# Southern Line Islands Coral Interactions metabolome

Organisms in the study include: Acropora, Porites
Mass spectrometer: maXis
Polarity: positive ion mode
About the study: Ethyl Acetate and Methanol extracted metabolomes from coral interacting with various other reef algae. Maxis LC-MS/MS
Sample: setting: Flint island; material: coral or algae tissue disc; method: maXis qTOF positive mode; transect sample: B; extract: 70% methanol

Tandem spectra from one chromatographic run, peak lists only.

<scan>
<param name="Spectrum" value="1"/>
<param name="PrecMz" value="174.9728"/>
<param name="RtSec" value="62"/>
<MZ>87.9312 89.9491 92.8989 106.9906 110.0072 116.0310 118.9370 120.9501 122.9449 132.9439 136.9788 138.9501 140.9579 142.9884 154.9486 156.9625 157.9483 157.9647 158.9555 172.9474 174.9713</MZ>
<intensity>185 210 225 170 220 50 70 345 125 165 265 999 200 170 240 974 210 235 125 150 829</intensity>
</scan>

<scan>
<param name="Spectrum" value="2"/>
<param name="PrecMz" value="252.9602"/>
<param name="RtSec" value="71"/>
<MZ>101.9516 106.9638 124.0087 125.0927 126.0943 136.9182 172.9998 195.9100 198.9299 200.9459 202.9284 209.9059 213.9247 216.9386 217.8935 218.9349 219.9462 232.9412 234.9484 235.9322 235.9449 235.9523</MZ>
<intensity>275 301 269 263 275 282 282 307 301 288 391 275 333 282 269 301 314 397 999 589 243 243</intensity>
</scan>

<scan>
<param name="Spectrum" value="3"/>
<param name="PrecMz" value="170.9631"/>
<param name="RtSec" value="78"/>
<MZ>97.0617 114.0330 116.9291 123.0024 130.0090 133.9788 134.9389 142.9814 150.0084 152.9456 161.0934 164.0041 170.9666</MZ>
<intensity>460 226 400 356 408 434 999 443 426 78 417 148 313</intensity>
</scan>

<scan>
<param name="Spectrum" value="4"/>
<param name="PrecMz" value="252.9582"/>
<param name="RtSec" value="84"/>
<MZ>97.0126 130.0089 134.9457 166.9150 183.9164 191.9271 194.9084 198.9307 199.9167 216.8108 216.9384 217.9230 218.9261 227.8536 233.9327 234.9516 235.9441 236.8920 236.9437 247.3036</MZ>
<intensity>256 158 263 309 276 309 223 565 217 283 999 276 302 250 296 579 204 197 539 204</intensity>
</scan>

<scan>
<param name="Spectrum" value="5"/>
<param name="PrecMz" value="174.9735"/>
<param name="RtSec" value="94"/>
<MZ>92.8951 94.8932 115.9667 116.9289 116.9630 120.9484 122.9486 128.0643 133.9786 138.9503 139.9460 140.9559 140.9842 142.9812 144.0877 150.9513 152.9528 154.9978 156.9613 157.0589 157.9622</MZ>
<intensity>260 118 537 319 412 311 638 495 437 798 319 361 118 218 445 353 327 353 999 92 445</intensity>
</scan>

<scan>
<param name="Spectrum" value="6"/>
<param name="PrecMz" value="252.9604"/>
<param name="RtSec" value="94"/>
<MZ>120.0423 123.0088 133.9256 138.9707 158.9228 165.0097 168.9734 176.8934 177.9009 190.9356 194.9050 195.9100 198.9337 209.9231 212.9505 216.9435 218.9407 234.9465 235.9462 236.9593 237.9377 248.9495</MZ>
<intensity>214 202 219 202 219 191 219 260 196 271 294 219 999 208 214 254 260 641 248 283 219 202</intensity>
</scan>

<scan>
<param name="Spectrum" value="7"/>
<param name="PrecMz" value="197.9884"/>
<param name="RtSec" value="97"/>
<MZ>106.9926 108.0224 114.9401 116.9267 118.9609 120.9491 134.9370 136.9252 136.9531 138.9489 138.9658 140.9440 140.9666 148.9422 150.9580 156.9599 161.0401 162.0622 168.9682 174.9717 176.9672</MZ>
<intensity>313 343 229 160 320 282 297 244 160 999 427 328 420 297 389 717 153 252 297 587 252</intensity>
</scan>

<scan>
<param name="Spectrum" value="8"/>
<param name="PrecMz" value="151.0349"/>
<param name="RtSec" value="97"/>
<MZ>92.8989 106.0660 116.9311 134.9410 134.9734</MZ>
<intensity>402 282 358 999 554</intensity>
</scan>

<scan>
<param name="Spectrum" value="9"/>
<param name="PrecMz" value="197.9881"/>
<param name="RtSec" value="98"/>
<MZ>88.9683 102.9469 106.9906 112.9536 116.9764 120.9535 122.9494 135.9442 136.9742 138.9587 139.9487 140.9521 152.9499 156.9589 157.9609 158.9631 174.9735 175.9674 178.0683 179.0551</MZ>
<intensity>250 250 340 242 220 288 280 303 318 999 189 288 333 840 303 310 734 553 144 212</intensity>
</scan>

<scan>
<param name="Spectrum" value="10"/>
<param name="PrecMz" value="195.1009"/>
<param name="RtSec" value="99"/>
<MZ>65.0629 116.9315 120.9536 134.9389 138.9501 142.9433 142.9599 148.0643 152.9518 156.9671 171.9021 172.9685 174.9683 175.9392 176.9810</MZ>
<intensity>294 375 339 348 999 375 446 321 401 856 54 232 384 285 214</intensity>
</scan>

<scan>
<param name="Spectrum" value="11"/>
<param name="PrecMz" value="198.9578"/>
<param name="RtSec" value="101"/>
<MZ>84.9556 101.9477 102.9651 105.0703 106.9920 116.9289 122.9450 134.9366 138.9547 140.9576 141.9599 152.0681 154.9857 155.9785 156.9395 156.9621 158.9612 162.9938 164.0781 165.0203 174.9700 176.9819</MZ>
<intensity>314 354 266 314 403 346 387 290 451 660 322 314 338 298 362 999 346 395 322 379 854 274</intensity>
</scan>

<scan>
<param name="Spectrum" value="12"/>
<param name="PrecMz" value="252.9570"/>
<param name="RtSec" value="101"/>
<MZ>120.9055 126.0945 134.1793 136.0093 138.9640 158.9256 159.9309 168.9193 176.9811 180.9192 198.9267 198.9588 213.9309 216.9415 233.1087 234.9412 235.9405 248.8620</MZ>
<intensity>242 320 398 343 211 281 242 273 281 117 999 55 398 601 390 976 281 281</intensity>
</scan>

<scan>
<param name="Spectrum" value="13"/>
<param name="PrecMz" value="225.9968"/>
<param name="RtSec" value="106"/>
<MZ>96.9400 98.9572 114.9524 116.9267 118.9413 118.9652 119.9659 120.9484 124.8924 130.9728 138.9629 140.9724 142.9312 156.9689 166.9535 169.8957 174.9829 176.9861 184.9705 186.9683 190.9988 195.0389</MZ>
<intensity>349 424 698 273 434 424 236 377 358 358 999 302 434 349 377 396 396 358 914 471 396 226</intensity>
</scan>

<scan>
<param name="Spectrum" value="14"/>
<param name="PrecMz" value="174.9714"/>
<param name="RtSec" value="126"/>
<MZ>94.8952 106.9659 110.0137 113.0191 114.9892 116.9775 118.9284 133.9280 133.9764 135.9279 136.9745 138.9518 139.9430 140.9592 141.9573 150.0083 156.9613 160.9266 168.9683 172.9632 172.9999 174.9709</MZ>
<intensity>266 306 419 475 362 419 322 387 298 387 354 999 387 330 266 306 902 266 314 459 258 564</intensity>
</scan>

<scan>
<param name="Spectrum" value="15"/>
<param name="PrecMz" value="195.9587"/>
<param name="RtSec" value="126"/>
<MZ>89.1242 97.9677 104.9621 106.9988 120.9425 129.9567 133.1092 133.8290 134.9388 138.9501 138.9779 143.9612 152.9553 153.1449 156.9614 174.9718 175.9653 184.9653</MZ>
<intensity>54 201 563 329 148 255 201 221 282 248 309 261 154 80 999 778 288 302</intensity>
</scan>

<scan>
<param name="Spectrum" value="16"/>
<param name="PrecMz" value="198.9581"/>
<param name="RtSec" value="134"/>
<MZ>52.8990 96.9362 97.9678 105.0702 116.9807 117.9817 118.9154 122.9460 125.1040 135.9442 138.9520 140.9607 155.9847 155.9938 156.9638 158.9641 168.0614 174.9761 175.9762 176.9661 176.9829 178.9167</MZ>
<intensity>187 172 162 384 285 261 167 315 153 197 999 197 212 266 413 320 266 266 177 172 217 157</intensity>
</scan>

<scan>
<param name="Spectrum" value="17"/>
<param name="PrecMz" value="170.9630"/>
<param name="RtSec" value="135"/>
<MZ>111.0053 116.9298 120.9579 124.9727 134.9424 152.9455</MZ>
<intensity>521 999 467 576 445 402</intensity>
</scan>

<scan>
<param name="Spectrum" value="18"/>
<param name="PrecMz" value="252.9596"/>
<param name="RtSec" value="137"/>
<MZ>101.9557 122.9096 139.0108 140.9276 150.9606 167.9324 177.9223 183.9732 184.9680 197.9409 198.9297 199.9566 201.9451 212.9566 216.9388 217.9423 218.9469 229.0812 233.0508 234.9447 235.9416 236.9450</MZ>
<intensity>295 348 416 257 310 257 303 288 288 295 999 462 447 356 855 303 371 333 303 674 575 333</intensity>
</scan>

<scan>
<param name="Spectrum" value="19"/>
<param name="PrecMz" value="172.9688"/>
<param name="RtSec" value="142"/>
<MZ>94.9999 110.0051 112.0457 116.9295 120.9491 129.0687 130.0066 134.9421 138.9551 139.1140 142.0759 142.9789 148.0231 156.9618 170.9638</MZ>
<intensity>520 408 530 418 459 418 398 999 673 194 357 540 275 438 377</intensity>
</scan>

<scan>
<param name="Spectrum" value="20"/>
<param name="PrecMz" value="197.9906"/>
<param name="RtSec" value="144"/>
<MZ>106.9903 107.9958 116.9787 118.9503 119.9619 120.9531 122.9473 129.9047 134.9436 138.9516 139.0157 140.9538 142.9506 152.9482 156.9607 157.9586 158.9709 169.0773 174.9742 175.2194 175.9657 184.1084</MZ>
<intensity>464 414 575 383 131 898 434 242 373 999 50 474 373 394 787 272 726 454 767 151 444 434</intensity>
</scan>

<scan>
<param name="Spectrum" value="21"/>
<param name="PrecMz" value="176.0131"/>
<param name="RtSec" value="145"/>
<MZ>94.8954 104.9459 116.9765 118.9633 130.0091 133.9800 134.9388 138.9513 139.0650 139.8336 139.9466 140.9609 141.0980 152.9507 154.9783 156.9621 157.9761 158.9639</MZ>
<intensity>342 283 475 416 491 416 392 999 366 133 300 358 241 342 400 317 250 350</intensity>
</scan>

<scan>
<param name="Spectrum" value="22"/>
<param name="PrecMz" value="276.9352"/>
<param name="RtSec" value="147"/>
<MZ>112.0542 115.9624 134.0985 142.1163 149.0177 155.9162 159.0735 162.9301 165.8957 175.1138 180.9457 184.9355 187.9332 198.9362 200.8554 212.9187 216.9372 218.9468 219.8844 224.9306 234.9483 250.9353</MZ>
<intensity>361 287 379 333 777 490 305 342 379 435 416 351 250 426 250 305 472 527 287 333 999 287</intensity>
</scan>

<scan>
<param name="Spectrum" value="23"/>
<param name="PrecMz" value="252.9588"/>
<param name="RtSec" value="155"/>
<MZ>89.0454 106.9845 123.0422 136.9114 138.9710 140.9206 140.9939 152.9505 155.9735 177.0235 177.9038 179.1378 183.0027 196.9481 198.9251 213.9920 216.9382 223.9080 223.9527 234.9398 235.9313 242.9287</MZ>
<intensity>310 548 336 310 566 345 592 345 477 318 389 327 407 389 398 362 999 389 327 566 407 380</intensity>
</scan>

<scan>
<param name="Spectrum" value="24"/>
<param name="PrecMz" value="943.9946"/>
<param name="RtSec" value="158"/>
<MZ>115.0341 618.7596 677.7234 790.2198 793.6703 841.6860 943.9830</MZ>
<intensity>157 29 166 200 157 166 999</intensity>
</scan>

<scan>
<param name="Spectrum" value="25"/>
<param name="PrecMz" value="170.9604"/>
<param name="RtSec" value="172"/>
<MZ>116.9314 117.0150 134.9411 136.9718 153.9538 154.0699 170.9584</MZ>
<intensity>999 105 495 380 390 257 342</intensity>
</scan>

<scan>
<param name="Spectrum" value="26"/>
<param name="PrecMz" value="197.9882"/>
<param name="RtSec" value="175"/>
<MZ>100.9570 116.9709 117.9361 120.9498 122.9457 126.9606 134.9455 137.9447 138.9481 138.9647 140.9617 146.9641 156.9579 158.9643 161.9125 163.9604 167.0382 172.9341 174.9723 176.9893 192.9844 194.9971</MZ>
<intensity>420 282 320 397 290 320 351 351 999 313 320 336 320 488 359 275 343 313 602 336 290 252</intensity>
</scan>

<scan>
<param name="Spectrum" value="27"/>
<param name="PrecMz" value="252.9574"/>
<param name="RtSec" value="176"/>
<MZ>99.9834 104.9578 116.9740 136.9157 138.9589 138.9870 152.9550 164.9635 165.8954 168.9188 174.9818 178.9269 180.9588 183.9026 194.9415 198.9286 203.0955 216.9303 232.8953 234.9464 235.9490 235.9765</MZ>
<intensity>308 283 220 195 201 182 251 195 201 264 302 245 289 207 232 999 207 521 320 785 195 201</intensity>
</scan>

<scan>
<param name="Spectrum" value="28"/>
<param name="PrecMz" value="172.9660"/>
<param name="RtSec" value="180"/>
<MZ>90.9049 106.9938 116.9353 116.9719 117.9297 125.9892 128.9782 131.9496 134.9442 138.9449 147.0776 152.9502 156.9633 166.9689</MZ>
<intensity>197 387 503 255 233 365 262 306 751 809 255 518 999 335</intensity>
</scan>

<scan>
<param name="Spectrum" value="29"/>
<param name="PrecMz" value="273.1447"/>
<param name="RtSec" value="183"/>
<MZ>136.9275 164.8921 164.9254 179.9429 182.9270 184.9733 186.9221 192.8685 198.9417 199.9508 200.9427 203.0134 216.9521 228.9333 230.9253 234.9474 242.9531 261.9388 269.9222</MZ>
<intensity>426 379 361 426 435 361 407 351 102 278 314 314 324 287 407 999 259 564 435</intensity>
</scan>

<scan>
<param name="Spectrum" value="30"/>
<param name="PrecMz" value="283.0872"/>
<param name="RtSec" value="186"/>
<MZ>94.0342 125.1283 134.9479 136.0625 163.0214 173.0625 175.9073 185.9382 195.9183 205.1916 213.9246 220.8888 232.9593 236.1938 239.9098 242.9437 243.9500 245.7564 250.9067 252.9476 259.1071 281.1685</MZ>
<intensity>283 256 354 999 345 318 292 477 548 300 256 416 239 300 460 575 407 212 336 398 327 318</intensity>
</scan>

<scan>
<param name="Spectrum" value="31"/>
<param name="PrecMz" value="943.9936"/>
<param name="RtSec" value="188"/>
<MZ>136.0581 169.1186 676.7504 698.9938 715.0193 740.3131 754.6414 762.6567 767.7056 785.1540 790.6741 896.3970 939.6227 944.0058</MZ>
<intensity>199 281 199 144 94 243 337 171 260 61 94 116 127 999</intensity>
</scan>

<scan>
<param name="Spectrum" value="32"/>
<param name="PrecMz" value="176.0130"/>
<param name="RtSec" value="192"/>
<MZ>105.0006 106.9904 109.0633 120.9379 120.9554 122.9459 124.9679 133.9277 136.9297 136.9460 138.9465 151.9376 156.9566 157.9589 158.9524</MZ>
<intensity>137 354 354 346 524 387 282 185 346 379 999 298 346 379 330</intensity>
</scan>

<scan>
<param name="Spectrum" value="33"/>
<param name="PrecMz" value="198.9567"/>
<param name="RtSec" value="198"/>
<MZ>101.9456 106.9917 108.9928 116.9299 116.9742 118.9479 120.9528 122.9470 132.9783 137.9777 138.9503 143.0027 156.9610 157.9008 157.9620 158.9624 159.9710 170.9586 174.9110 174.9761 175.9722 176.9761</MZ>
<intensity>263 321 199 175 205 53 538 257 205 228 391 93 999 245 304 199 187 140 129 929 456 251</intensity>
</scan>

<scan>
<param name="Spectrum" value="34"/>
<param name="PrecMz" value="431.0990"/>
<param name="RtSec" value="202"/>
<MZ>134.0270 135.0520 152.0544 210.0645 216.1166 232.0883 241.9303 316.2072 317.3408 321.1533 321.2318 328.8321 336.2037 347.8392 352.6707 357.0539 358.8841 369.8873 372.3759 389.9198 397.8599 409.3562</MZ>
<intensity>359 304 999 312 398 297 359 297 312 320 320 297 359 375 453 304 320 359 328 336 429 328</intensity>
</scan>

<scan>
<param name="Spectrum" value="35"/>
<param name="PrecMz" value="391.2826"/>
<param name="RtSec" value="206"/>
<MZ>87.9200 149.0200 169.0924 228.2412 248.1305 264.8448 294.9270 306.8623 315.8710 318.9384 319.3331 325.2613 329.8905 336.8792 353.8679 389.2205</MZ>
<intensity>53 999 255 234 287 468 298 393 457 404 138 531 340 446 255 330</intensity>
</scan>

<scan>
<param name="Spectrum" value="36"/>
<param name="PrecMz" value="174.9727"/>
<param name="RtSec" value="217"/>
<MZ>97.9676 101.9474 107.0892 112.9766 119.8961 120.9467 122.9491 123.0330 124.9679 126.0025 134.9409 138.9469 139.9552 140.9604 145.9475 152.9526 156.9607 157.9605 158.9619 174.9739</MZ>
<intensity>288 405 324 306 324 324 342 207 387 387 324 630 405 207 297 342 999 405 342 657</intensity>
</scan>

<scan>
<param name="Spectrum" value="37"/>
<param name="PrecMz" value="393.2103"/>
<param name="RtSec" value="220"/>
<MZ>140.1394 149.0215 151.1219 185.1736 224.1460 234.0026 254.9301 283.8383 294.1788 308.9929 312.8642 314.8459 315.8675 319.1517 327.0334 342.3998 350.8750 356.8809 383.1615</MZ>
<intensity>558 999 132 558 500 397 485 661 603 617 543 485 411 955 470 543 573 603 191</intensity>
</scan>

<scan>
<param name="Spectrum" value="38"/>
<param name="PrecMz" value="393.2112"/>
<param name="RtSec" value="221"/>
<MZ>109.0593 123.0906 149.0222 150.0302 150.0887 170.9664 186.0090 205.1262 214.9100 227.2021 231.8580 271.8618 278.1066 280.8251 293.0058 311.8864 322.3567 328.3777 373.1793 377.9161 389.8178 393.2088</MZ>
<intensity>163 320 516 277 233 195 212 201 195 261 255 195 228 168 293 233 288 201 212 201 212 999</intensity>
</scan>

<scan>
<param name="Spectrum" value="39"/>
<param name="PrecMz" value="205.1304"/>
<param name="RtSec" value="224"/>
<MZ>67.0282 97.9598 98.9591 100.9591 114.0519 115.0532 120.0793 123.0817 124.9592 138.9637 140.9204 148.9471 166.9509 174.9859 178.9457 186.9302 188.9795 194.9611</MZ>
<intensity>619 467 532 423 652 358 391 76 532 597 348 358 391 999 543 489 293 673</intensity>
</scan>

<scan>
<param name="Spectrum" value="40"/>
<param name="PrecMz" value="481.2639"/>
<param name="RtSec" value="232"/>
<MZ>114.9785 242.9873 301.1259 302.1042 314.3553 314.8779 325.1825 327.8944 330.8421 355.8703 358.8843 360.1637 392.6603 394.4610 395.4143 401.0108 405.8442 414.8355 416.3856 421.1022 479.2506 481.2608</MZ>
<intensity>103 85 106 128 88 100 169 132 122 135 141 97 172 169 91 144 94 138 103 91 88 999</intensity>
</scan>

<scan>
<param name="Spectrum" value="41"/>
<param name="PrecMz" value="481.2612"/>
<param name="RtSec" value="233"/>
<MZ>187.0039 189.1248 270.9470 285.8878 299.1570 304.8297 310.8434 334.8768 341.2336 368.8395 370.2706 379.1399 382.7997 384.9133 404.3141 410.1987 424.9958 426.8402 429.1627 440.8404 479.2509 481.2614</MZ>
<intensity>28 28 26 27 22 22 23 30 29 22 25 25 25 22 30 26 23 31 27 25 25 999</intensity>
</scan>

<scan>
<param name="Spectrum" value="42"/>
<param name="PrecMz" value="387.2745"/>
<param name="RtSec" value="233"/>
<MZ>120.0773 147.1140 149.0250 159.1163 170.9951 186.9930 205.1301 206.1339 212.9188 220.0350 220.0675 223.1312 241.1263 248.1245 267.9085 270.8946 289.8763 293.8890 322.8931 325.1073 327.0842 327.8334</MZ>
<intensity>314 355 272 371 305 281 999 553 363 289 355 355 281 289 289 256 429 363 272 371 264 264</intensity>
</scan>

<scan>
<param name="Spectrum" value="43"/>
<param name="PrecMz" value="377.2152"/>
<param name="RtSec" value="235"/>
<MZ>127.9766 133.0587 136.0765 195.0947 199.1131 202.8916 215.8857 226.1652 230.9194 261.1298 265.1593 265.8534 280.2250 286.8814 287.1377 292.8491 303.3683 324.9421 335.1427 339.2253 375.2100 377.2118</MZ>
<intensity>286 265 230 259 203 182 328 272 280 307 245 189 168 168 280 342 286 98 175 300 224 999</intensity>
</scan>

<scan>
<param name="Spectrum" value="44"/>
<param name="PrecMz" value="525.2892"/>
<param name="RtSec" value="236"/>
<MZ>86.8945 155.0819 183.0399 250.0812 278.9067 290.1028 310.9024 325.9254 330.8235 341.4021 348.8084 367.2655 377.8729 381.8142 426.4283 431.0979 438.8191 442.3034 443.8410 521.2350 522.9542 525.2862</MZ>
<intensity>101 137 93 128 106 103 79 79 98 71 71 110 91 142 74 76 79 91 137 79 96 999</intensity>
</scan>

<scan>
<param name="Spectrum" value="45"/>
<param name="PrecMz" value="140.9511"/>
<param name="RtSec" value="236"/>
<MZ>77.1972 107.4665 111.0512</MZ>
<intensity>477 999 400</intensity>
</scan>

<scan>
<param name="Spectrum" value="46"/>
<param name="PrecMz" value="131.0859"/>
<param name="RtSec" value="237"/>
<MZ>92.2879 116.0631 116.9274</MZ>
<intensity>162 306 999</intensity>
</scan>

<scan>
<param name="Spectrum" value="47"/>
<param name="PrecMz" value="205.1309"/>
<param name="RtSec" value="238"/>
<MZ>97.9539 98.0071 98.9414 103.9753 110.0009 114.0137 116.9505 119.0782 120.9535 122.9626 124.9637 128.0239 131.0846 133.9810 141.0316 145.0858 157.0166 163.1105 175.0005 177.9143 184.9572 194.9140</MZ>
<intensity>404 436 393 372 510 521 510 500 691 361 404 191 393 999 372 414 383 181 595 330 446 414</intensity>
</scan>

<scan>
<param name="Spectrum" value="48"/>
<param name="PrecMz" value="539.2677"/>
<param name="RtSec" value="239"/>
<MZ>120.0838 133.0839 136.9393 167.0437 186.0904 284.1773 316.1260 326.8861 364.8745 368.8126 379.9231 382.4452 386.4768 395.8894 422.8604 432.8402 442.4758 451.4854 453.9332 459.1690 536.7825 539.2698</MZ>
<intensity>331 216 288 295 388 244 331 259 302 259 280 352 295 244 273 323 288 309 367 273 323 999</intensity>
</scan>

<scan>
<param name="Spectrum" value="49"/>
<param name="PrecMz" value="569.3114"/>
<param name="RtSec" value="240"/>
<MZ>207.1010 253.1793 328.8904 356.1749 378.3732 378.8845 393.9121 406.3260 414.8846 417.9879 485.7922 492.0727 497.7850 500.2483 510.0949 514.7899 516.7744 540.6037 548.3087 562.4276 563.6981 569.3124</MZ>
<intensity>44 47 61 50 50 53 57 61 49 61 73 43 46 41 53 81 60 43 44 43 57 999</intensity>
</scan>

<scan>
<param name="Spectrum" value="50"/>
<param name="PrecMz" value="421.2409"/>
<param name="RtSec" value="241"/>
<MZ>123.1150 125.9828 153.0909 157.0742 181.0905 217.1042 237.0976 241.0894 287.8940 290.1646 292.9107 331.1504 335.1576 340.8443 343.4104 354.8764 364.8330 371.8659 372.8530 375.8453 419.2233 421.2389</MZ>
<intensity>225 252 225 247 187 209 269 230 170 181 274 225 187 198 209 181 258 225 209 209 362 999</intensity>
</scan>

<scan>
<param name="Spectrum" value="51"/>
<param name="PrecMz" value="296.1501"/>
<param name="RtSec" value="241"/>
<MZ>64.9330 105.0703 134.9366 156.9270 156.9769 183.1562 185.1126 188.9799 191.0514 201.0419 205.1257 211.1076 214.9170 224.9099 235.1035 246.9065 254.9179 254.9464 256.8792 257.2335 259.9092 270.9636</MZ>
<intensity>698 493 506 602 493 534 999 739 547 520 575 547 602 671 506 547 876 506 493 630 616 725</intensity>
</scan>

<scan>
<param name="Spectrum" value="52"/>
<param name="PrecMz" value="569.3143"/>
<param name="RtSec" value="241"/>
<MZ>213.1048 252.1256 285.6928 369.8610 432.7950 435.8772 436.8335 454.1838 474.3225 478.7632 484.4724 485.7306 505.9359 511.7774 553.7753 567.2621 567.2918 569.3145</MZ>
<intensity>86 140 16 89 121 89 160 144 99 86 93 89 121 112 121 109 80 999</intensity>
</scan>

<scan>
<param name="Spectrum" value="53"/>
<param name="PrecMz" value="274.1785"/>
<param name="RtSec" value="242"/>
<MZ>99.0425 101.9477 118.9697 135.9399 148.1080 162.9149 169.0927 184.1074 185.1180 185.1739 186.1259 188.1462 198.1230 198.9266 200.2101 216.9396 224.8890 224.9128 231.9455 234.9524 238.1556 274.1790</MZ>
<intensity>222 228 278 239 250 244 233 433 799 316 416 233 328 222 283 500 272 239 244 261 322 999</intensity>
</scan>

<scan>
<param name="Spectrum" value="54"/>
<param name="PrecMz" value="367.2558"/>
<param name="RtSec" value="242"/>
<MZ>147.0127 156.1425 164.9190 173.8256 178.1225 183.1454 185.1115 186.1231 205.1305 208.1191 224.9188 227.9439 252.8468 253.0240 263.9164 269.9095 274.1378 296.8618 332.8911 336.8614 340.8809 361.1998</MZ>
<intensity>214 321 220 262 268 184 999 208 196 220 280 232 244 297 309 232 220 220 244 226 297 214</intensity>
</scan>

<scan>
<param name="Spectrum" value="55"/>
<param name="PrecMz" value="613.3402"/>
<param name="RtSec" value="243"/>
<MZ>140.1393 170.9923 181.1169 202.0870 335.2043 379.9227 434.8755 438.8902 452.7673 457.8299 499.4684 507.0504 511.2858 524.9728 531.7947 540.7830 552.6975 562.2518 574.9622 611.3199 611.4135 613.3384</MZ>
<intensity>117 84 73 125 109 76 92 114 111 76 109 103 98 81 65 90 179 81 114 109 114 999</intensity>
</scan>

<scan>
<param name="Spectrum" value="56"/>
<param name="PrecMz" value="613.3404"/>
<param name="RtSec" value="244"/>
<MZ>175.0347 185.1195 237.9531 279.2096 301.1569 326.9687 335.1389 373.0100 398.8214 413.7901 418.8382 467.6609 491.7806 491.8291 504.7093 517.2624 552.7820 553.0816 575.7264 598.2753 611.2662 613.3373</MZ>
<intensity>89 97 89 78 110 120 94 94 102 105 97 86 115 110 102 128 89 102 86 84 73 999</intensity>
</scan>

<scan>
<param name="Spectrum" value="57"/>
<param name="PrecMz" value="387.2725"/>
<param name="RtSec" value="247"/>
<MZ>109.0966 135.0126 155.0671 162.0038 178.1177 178.1477 179.1220 181.9724 187.0471 189.0780 196.1356 205.1302 206.1326 207.1349 222.8841 223.1368 292.0590 296.9127 297.8909 307.8846 327.2492 356.1703</MZ>
<intensity>36 37 44 50 371 39 69 35 40 50 45 999 187 95 43 46 45 48 57 54 43 45</intensity>
</scan>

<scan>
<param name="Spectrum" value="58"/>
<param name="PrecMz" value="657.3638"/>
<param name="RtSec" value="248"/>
<MZ>136.0763 250.9098 264.0322 321.1958 353.2725 371.8957 429.2485 429.8384 441.2869 463.1732 482.8298 504.8027 508.7818 514.4816 516.8048 521.3351 540.7875 593.2560 647.1404 648.7363 655.3182 657.3654</MZ>
<intensity>290 209 407 192 186 174 209 244 325 238 226 209 163 209 145 250 180 151 145 139 157 999</intensity>
</scan>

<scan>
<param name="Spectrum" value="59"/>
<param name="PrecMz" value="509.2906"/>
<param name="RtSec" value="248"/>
<MZ>118.9803 129.0980 148.0907 205.1288 245.1513 297.1494 321.8990 325.2359 338.8803 339.1148 342.8638 366.8270 370.8907 384.1905 394.9152 396.8717 405.1864 424.9827 425.7627 425.9804 506.2975 509.2891</MZ>
<intensity>140 116 175 126 182 119 151 137 137 130 172 123 140 119 130 161 140 144 179 140 116 999</intensity>
</scan>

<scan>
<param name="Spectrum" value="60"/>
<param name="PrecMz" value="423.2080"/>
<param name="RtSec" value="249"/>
<MZ>99.0681 117.9925 125.0905 132.1006 150.8113 181.0448 189.0012 196.1302 205.1272 206.1252 211.0581 222.9052 239.1675 240.9129 241.0717 309.3850 325.1465 352.9325 357.8970 363.0706 385.2138 421.2247</MZ>
<intensity>353 344 386 344 311 344 336 361 999 411 361 378 311 327 479 344 470 302 453 344 336 361</intensity>
</scan>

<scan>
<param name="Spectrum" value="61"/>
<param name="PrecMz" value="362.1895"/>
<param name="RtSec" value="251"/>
<MZ>124.9681 135.0107 138.0220 141.0835 155.9061 156.1369 157.1390 171.0235 183.1468 184.0756 184.1533 205.1546 221.1374 224.9364 263.9160 277.1115 281.2053 301.0705 308.8914 312.0057 319.6675 327.1486</MZ>
<intensity>76 76 74 96 81 552 68 65 999 65 100 76 68 65 103 76 78 66 70 87 76 107</intensity>
</scan>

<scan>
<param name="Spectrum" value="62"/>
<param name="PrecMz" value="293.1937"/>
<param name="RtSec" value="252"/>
<MZ>101.9454 114.0890 160.1243 166.9687 173.0492 193.1214 194.0846 195.0841 198.0748 202.1233 207.1376 212.0956 219.9695 220.1378 228.9059 230.1070 239.1009 254.9138 255.0759 257.1107 260.9105 272.9486</MZ>
<intensity>203 207 203 272 216 424 410 304 249 230 262 999 207 364 226 516 267 336 239 276 216 216</intensity>
</scan>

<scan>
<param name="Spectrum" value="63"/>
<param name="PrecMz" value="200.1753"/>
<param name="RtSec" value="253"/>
<MZ>106.9905 115.1087 116.9246 120.9489 122.9470 137.9752 138.9512 140.9608 148.9510 156.9612 157.9557 158.9729 162.9095 174.9711 175.9707 176.9733 182.0987 194.9110</MZ>
<intensity>234 37 302 284 438 265 999 284 265 475 240 173 179 438 278 290 228 259</intensity>
</scan>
